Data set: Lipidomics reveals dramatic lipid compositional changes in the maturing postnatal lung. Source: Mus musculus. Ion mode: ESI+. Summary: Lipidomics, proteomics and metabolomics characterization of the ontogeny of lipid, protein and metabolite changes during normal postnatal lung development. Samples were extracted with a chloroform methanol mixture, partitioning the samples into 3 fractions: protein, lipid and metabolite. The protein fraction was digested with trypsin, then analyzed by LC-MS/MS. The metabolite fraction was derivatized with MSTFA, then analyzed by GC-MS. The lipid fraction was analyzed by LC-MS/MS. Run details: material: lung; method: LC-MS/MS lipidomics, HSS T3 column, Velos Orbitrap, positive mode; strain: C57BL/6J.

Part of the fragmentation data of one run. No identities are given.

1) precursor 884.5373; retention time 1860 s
[478.261,759],[483.136,6747],[501.163,712],[509.193,9999],[583.405,719],[600.185,412],[699.533,1293],[743.538,483],[797.526,2352],[811.591,417],[824.714,976],[825.530,455],[866.614,2297],[867.577,456]

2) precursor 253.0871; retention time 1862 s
[138.048,2502],[178.127,1570],[193.096,771],[195.020,1625],[196.088,6396],[210.856,2558],[235.138,9999],[236.126,4138]

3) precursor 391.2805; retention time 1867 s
[113.088,3581],[141.173,701],[148.976,9999],[167.004,2095],[233.058,967],[261.089,4301],[279.104,9423],[289.210,1090],[373.401,567]

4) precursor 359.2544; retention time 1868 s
[91.054,5416],[93.069,7399],[95.085,6696],[97.064,1918],[105.069,5626],[107.085,6347],[109.101,4120],[117.069,5425],[119.085,9999],[121.100,5492],[129.054,9892],[131.085,7819],[133.100,6741],[135.116,4033],[143.084,1932],[145.100,5147],[147.116,3936],[157.100,1951],[159.116,5358],[161.131,2103],[171.116,2428],[173.131,3095],[183.115,1966],[185.131,2518],[197.131,2069],[201.162,5268],[267.209,5572],[285.219,3988]

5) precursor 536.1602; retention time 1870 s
[149.044,5629],[167.054,1935],[221.083,997],[223.062,839],[225.041,750],[239.093,607],[281.049,4985],[299.060,9999],[341.015,515],[344.974,3452],[359.026,1443],[415.034,1468]

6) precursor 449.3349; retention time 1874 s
[213.123,519],[249.138,688],[251.238,483],[279.264,449],[283.200,473],[291.183,489],[309.313,426],[375.203,647],[389.165,1840],[390.441,691],[391.305,848],[392.249,483],[393.226,1108],[403.350,1886],[404.352,566],[413.373,776],[431.295,9999],[432.281,1920],[433.174,1352]

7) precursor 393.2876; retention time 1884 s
[71.075,1288],[115.142,552],[148.981,8153],[150.074,7890],[150.988,4868],[167.029,1058],[168.027,1348],[169.135,1229],[191.128,402],[235.214,442],[249.253,445],[260.974,991],[262.083,1628],[263.126,2037],[279.292,1510],[280.151,6865],[281.147,9999],[301.336,1357],[317.289,464],[319.321,3186],[333.238,5805],[335.260,665],[349.306,478],[351.323,496],[357.380,670],[375.418,5888],[376.257,599]

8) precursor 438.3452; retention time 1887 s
[392.255,2295],[393.229,9999],[420.272,1086]

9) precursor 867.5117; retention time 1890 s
[184.091,1064],[293.158,711],[311.220,716],[385.214,9999],[413.396,873],[480.301,558],[483.273,886],[507.317,1001],[508.294,1156],[509.360,961],[682.582,4628],[684.511,584],[695.557,4191],[710.502,573],[713.592,1068],[729.498,548],[748.405,545],[769.639,1169],[775.692,682],[780.576,692],[782.713,1263],[807.762,1356],[808.682,2112],[809.665,874],[838.535,573],[849.509,5004],[857.049,570],[867.511,2024]

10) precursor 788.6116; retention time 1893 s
[184.012,9999],[504.211,449],[603.587,6035],[647.568,826],[729.519,732],[770.592,1389],[771.594,514]

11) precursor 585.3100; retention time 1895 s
[195.055,2829],[207.022,1260],[251.010,1050],[257.255,1305],[269.093,806],[271.190,1280],[385.195,1055],[415.352,958],[467.468,1273],[479.299,904],[481.240,1581],[494.252,1791],[503.028,928],[505.379,845],[511.289,1135],[511.978,1112],[524.453,5624],[525.333,4213],[526.419,917],[527.361,8983],[528.578,1532],[540.948,2329],[542.304,9999],[543.102,841],[549.324,3088],[567.322,5078],[567.930,826],[568.557,2876]

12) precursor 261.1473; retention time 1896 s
[105.093,1760],[110.129,715],[124.149,828],[151.178,922],[153.095,709],[159.950,1839],[163.214,2060],[176.090,495],[177.161,2617],[185.127,924],[187.136,1043],[189.101,654],[201.029,3662],[201.973,1916],[203.119,2971],[204.178,2309],[205.161,586],[217.092,2942],[219.071,3930],[229.188,1199],[233.283,6659],[243.223,9999],[244.131,3369]
